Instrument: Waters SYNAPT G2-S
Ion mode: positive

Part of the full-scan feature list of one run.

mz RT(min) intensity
263.110 1.04 7.8e2
124.991 1.04 6.6e2
168.980 1.04 5.7e2
250.093 1.04 4.5e2
168.029 1.09 1.5e3
163.086 1.09 1.3e3
227.138 1.09 1.3e3
353.082 1.09 1.2e3
236.016 1.09 1.1e3
137.059 1.09 1.1e3
111.044 1.09 4.5e2
191.037 1.17 1.9e3
149.021 1.17 1.5e3
169.097 1.17 1.5e3
230.101 1.17 1.2e3
270.108 1.17 1.1e3
258.111 1.17 8.2e2
281.073 1.17 7.6e2
121.076 1.17 6.5e2
167.080 1.23 1.2e3
149.071 1.23 1.2e3
269.109 1.23 1.0e3
238.107 1.23 4.3e2
366.174 1.23 3.8e2
196.056 1.31 1.3e3
229.031 1.31 1.3e3
185.041 1.31 1.1e3
222.037 1.31 1.1e3
213.123 1.31 1.0e3
298.055 1.31 6.4e2
110.009 1.31 6.1e2
413.264 1.31 5.7e2
193.929 1.31 5.4e2
172.039 1.31 5.4e2
280.096 1.31 4.7e2
112.955 1.31 4.5e2
153.911 1.31 4.4e2
159.029 1.31 2.9e2
261.096 1.37 1.8e3
113.963 1.37 1.4e3
195.911 1.37 1.2e3
169.048 1.37 9.6e2
190.016 1.37 8.5e2
269.159 1.37 8.4e2
143.001 1.37 7.6e2
152.056 1.37 5.5e2
126.971 1.37 4.6e2
117.935 1.37 4.1e2
115.966 1.37 3.3e2
125.986 1.37 2.6e2
166.123 1.45 1.3e3
140.081 1.45 1.0e3
139.987 1.45 5.7e2
144.991 1.45 5.4e2
141.958 1.45 4.7e2
359.035 1.50 1.8e3
252.108 1.50 1.5e3
339.093 1.50 6.8e2
182.997 1.50 6.6e2
303.986 1.50 6.1e2
164.985 1.50 4.5e2
142.966 1.50 4.0e2
279.093 1.56 1.7e3
295.088 1.56 1.5e3
243.041 1.56 1.3e3
140.070 1.64 1.8e3
128.071 1.64 5.8e2
156.064 1.70 1.9e3
339.067 1.70 1.8e3
226.069 1.70 1.7e3
137.987 1.70 1.1e3
144.065 1.70 1.1e3
314.084 1.78 1.8e3
134.096 1.78 1.5e3
264.085 1.84 1.8e3
124.075 1.84 1.7e3
302.066 1.84 1.7e3
162.021 1.84 1.5e3
122.059 1.84 1.3e3
193.097 1.84 1.3e3
223.106 1.84 1.2e3
208.132 1.92 1.9e3
331.097 1.92 1.8e3
326.159 1.92 1.7e3
156.077 1.92 1.4e3
412.121 1.92 1.2e3
133.085 1.98 1.9e3
169.049 1.98 1.9e3
294.133 1.98 1.8e3
230.117 1.98 1.6e3
396.127 1.98 1.5e3
167.117 1.98 1.3e3
210.075 1.98 1.2e3
254.137 1.98 1.2e3
438.137 1.98 1.1e3
437.102 2.04 1.9e3
299.109 2.04 1.7e3
246.112 2.04 1.7e3
425.102 2.04 1.7e3
369.114 2.04 1.5e3
292.116 2.04 1.4e3
290.100 2.04 1.4e3
218.117 2.04 1.4e3
216.100 2.04 1.3e3
232.063 2.04 1.3e3
285.091 2.04 8.7e2
260.091 2.12 1.9e3
235.095 2.12 1.8e3
452.153 2.12 1.8e3
280.118 2.12 1.7e3
293.099 2.12 1.6e3
145.101 2.12 1.6e3
133.064 2.12 1.3e3
248.127 2.12 1.3e3
443.150 2.12 1.1e3
465.134 2.12 1.0e3
382.111 2.17 1.8e3
235.057 2.17 1.8e3
161.095 2.17 1.7e3
189.090 2.17 1.6e3
161.059 2.17 1.5e3
273.073 2.17 1.2e3
183.064 2.26 1.8e3
275.090 2.26 1.3e3
215.124 2.40 1.7e3
247.095 2.40 1.7e3
328.117 2.40 7.7e2
233.079 2.45 1.9e3
311.144 2.45 1.9e3
385.109 2.45 1.8e3
278.138 2.45 1.7e3
323.109 2.45 1.3e3
277.068 2.45 1.1e3
221.116 2.45 8.2e2
290.138 2.45 8.0e2
351.139 2.45 7.9e2
273.111 2.45 7.5e2
291.084 2.45 6.4e2
449.103 2.51 1.5e3
235.106 2.51 9.9e2
433.108 2.51 9.8e2
215.106 2.51 7.7e2
291.120 2.51 7.5e2
275.087 2.51 6.8e2
309.130 2.59 1.8e3
305.099 2.59 1.7e3
121.101 2.59 1.7e3
263.089 2.59 1.6e3
195.101 2.59 1.1e3
217.084 2.59 1.0e3
453.133 2.59 1.0e3
253.141 2.59 9.7e2
237.110 2.59 9.6e2
471.179 2.65 1.0e3
279.120 2.65 8.7e2
182.057 2.65 8.4e2
348.144 2.65 7.3e2
119.085 2.73 1.5e3
193.121 2.73 1.2e3
175.111 2.73 8.7e2
173.095 2.73 7.7e2
175.074 2.79 1.7e3
483.144 2.79 1.3e3
217.121 2.79 9.9e2
245.116 2.79 8.3e2
235.132 2.79 8.0e2
131.085 2.87 1.9e3
219.101 2.87 1.8e3
297.130 2.87 1.4e3
367.135 2.87 1.2e3
431.095 2.87 1.2e3
143.085 2.87 1.0e3
157.101 2.87 1.0e3
128.061 2.87 1.0e3
201.122 2.87 9.5e2
179.106 2.87 8.5e2
453.170 2.87 6.5e2
414.268 2.87 6.0e2
263.125 2.93 1.1e3
281.135 2.99 1.7e3
133.101 2.99 1.6e3
343.134 2.99 1.6e3
421.107 2.99 1.5e3
219.137 2.99 5.9e2
297.164 2.99 4.6e2
231.081 2.99 4.4e2
295.150 3.07 1.3e3
469.166 3.07 1.0e3
189.053 3.07 8.9e2
239.124 3.07 6.9e2
281.100 3.07 6.1e2
329.098 3.07 4.7e2
491.149 3.07 3.3e2
252.122 3.13 1.7e3
395.131 3.13 1.6e3
285.114 3.13 1.5e3
399.163 3.13 1.2e3
243.120 3.13 1.0e3
333.132 3.13 8.5e2
109.101 3.13 6.7e2
379.097 3.13 4.4e2
246.113 3.13 3.7e2
153.054 3.20 1.9e3
286.107 3.20 1.0e3
160.075 3.26 1.9e3
374.250 3.26 1.1e3
275.126 3.26 1.1e3
405.112 3.26 9.1e2
149.023 3.26 4.9e2
220.111 3.26 4.2e2
319.114 3.34 6.8e2
443.126 3.34 6.3e2
291.119 3.34 5.1e2
137.095 3.40 1.9e3
261.148 3.40 1.5e3
203.108 3.40 1.5e3
279.157 3.40 1.1e3
305.184 3.40 8.9e2
300.122 3.40 7.3e2
408.133 3.40 6.6e2
163.074 3.46 1.7e3
271.203 3.46 1.2e3
448.250 3.46 6.7e2
207.111 3.46 5.2e2
181.071 3.54 4.7e2
341.155 3.54 4.0e2
174.127 3.54 2.5e2
450.172 3.59 1.4e3
147.076 3.59 1.1e3
303.126 3.59 7.9e2
103.956 3.59 2.5e2
175.075 3.67 1.2e3
307.150 3.67 7.4e2
267.156 3.67 6.4e2
173.132 3.67 4.6e2
259.133 3.67 3.8e2
236.167 3.67 2.9e2
447.127 3.67 2.7e2
231.100 3.73 1.9e3
203.106 3.73 1.4e3
173.078 3.73 1.3e3
153.054 3.73 1.3e3
264.124 3.73 1.1e3
401.141 3.73 9.4e2
179.069 3.73 8.2e2
273.110 3.73 4.1e2
263.088 3.81 1.5e3
477.134 3.81 9.6e2
345.205 3.81 5.8e2
147.044 3.81 4.3e2
237.146 3.81 4.0e2
217.085 3.87 1.8e3
421.108 3.87 1.4e3
443.152 3.87 1.4e3
455.185 3.87 4.8e2
129.069 3.87 4.7e2
205.121 3.87 4.1e2
152.985 3.87 3.7e2
445.107 3.93 1.6e3
423.124 3.93 1.1e3
215.068 3.93 9.4e2
187.125 3.93 3.3e2
523.250 4.00 6.7e2
245.116 4.00 4.4e2
309.081 4.00 3.4e2
213.092 4.00 2.2e2
367.135 4.06 1.9e3
471.180 4.06 8.0e2
358.221 4.14 1.7e3
431.130 4.14 1.4e3
135.080 4.14 1.2e3
182.057 4.14 1.1e3
377.081 4.14 8.7e2
287.086 4.14 5.0e2
548.268 4.14 4.1e2
123.116 4.14 4.0e2
309.180 4.14 3.5e2
473.195 4.20 1.6e3
159.956 4.20 9.0e2
219.063 4.20 6.7e2
231.136 4.20 5.8e2
268.095 4.20 4.8e2
318.226 4.28 1.2e3
103.054 4.28 1.2e3
215.125 4.28 1.1e3
221.114 4.28 1.0e3
145.101 4.28 8.9e2
301.106 4.28 3.2e2
143.085 4.34 1.2e3
159.116 4.34 1.2e3
413.141 4.34 1.1e3
229.156 4.34 1.0e3
317.097 4.34 8.3e2
157.101 4.34 8.2e2
453.169 4.34 6.2e2
161.132 4.34 4.7e2
185.131 4.34 4.3e2
247.131 4.39 1.9e3
209.115 4.39 1.7e3
140.068 4.39 1.7e3
257.114 4.39 5.4e2
229.086 4.39 5.1e2
123.080 4.39 4.9e2
110.975 4.39 4.4e2
301.158 4.39 4.2e2
291.126 4.39 2.8e2
253.140 4.47 1.9e3
147.116 4.47 1.3e3
275.125 4.47 1.0e3
275.089 4.47 9.4e2
191.940 4.47 8.3e2
177.126 4.47 7.5e2
461.104 4.47 6.6e2
435.123 4.47 6.2e2
189.126 4.47 4.9e2
214.916 4.47 4.5e2
102.013 4.47 4.3e2
227.126 4.53 6.3e2
237.934 4.53 4.3e2
143.959 4.53 3.2e2
289.106 4.53 2.9e2
126.971 4.61 1.3e3
235.132 4.61 1.3e3
112.955 4.61 1.1e3
158.961 4.61 1.0e3
183.115 4.61 8.3e2
407.125 4.61 8.0e2
138.990 4.61 4.2e2
145.929 4.61 3.7e2
149.023 4.61 2.6e2
291.119 4.67 1.7e3
317.209 4.67 1.2e3
208.943 4.67 9.2e2
136.931 4.67 8.5e2
397.143 4.67 5.6e2
223.906 4.67 5.4e2
153.067 4.67 4.7e2
155.085 4.67 4.4e2
101.940 4.67 3.5e2
193.916 4.67 3.5e2
179.917 4.67 3.3e2
195.118 4.67 2.7e2
120.080 4.67 2.2e2
158.003 4.67 2.2e2
356.241 4.75 1.8e3
537.224 4.75 1.3e3
249.114 4.75 2.2e2
191.142 4.80 1.8e3
163.075 4.80 1.4e3
486.230 4.80 7.2e2
116.975 4.80 4.8e2
414.263 4.80 4.1e2
373.145 4.86 1.3e3
409.182 4.86 5.7e2
247.098 4.86 5.3e2
193.131 4.86 4.9e2
213.922 4.86 3.9e2
233.151 4.86 3.0e2
307.859 4.86 2.8e2
357.841 4.86 2.5e2
413.140 4.94 1.3e3
457.201 4.94 1.3e3
117.935 4.94 9.4e2
144.991 4.94 8.2e2
281.170 4.94 5.2e2
309.083 4.94 2.2e2
345.178 4.94 2.2e2
305.184 5.00 1.5e3
209.937 5.00 6.2e2
192.948 5.00 6.2e2
156.042 5.00 4.6e2
261.130 5.00 4.1e2
345.175 5.00 3.9e2
196.911 5.00 3.8e2
173.982 5.00 3.5e2
215.014 5.00 2.9e2
218.927 5.07 1.1e3
209.927 5.07 5.8e2
213.110 5.07 3.7e2
199.180 5.07 3.0e2
138.964 5.07 2.4e2
229.153 5.07 2.3e2
131.050 5.13 6.9e2
220.112 5.13 3.5e2
236.938 5.21 1.2e3
318.225 5.21 7.2e2
209.939 5.21 6.9e2
247.891 5.21 4.6e2
168.101 5.21 3.1e2
108.960 5.21 2.3e2
149.023 5.27 1.6e3
297.167 5.27 1.2e3
125.096 5.27 1.0e3
485.141 5.27 4.1e2
286.920 5.27 3.6e2
197.907 5.27 2.2e2
177.957 5.27 1.9e2
151.922 5.32 1.2e3
254.023 5.32 8.7e2
114.971 5.32 7.4e2
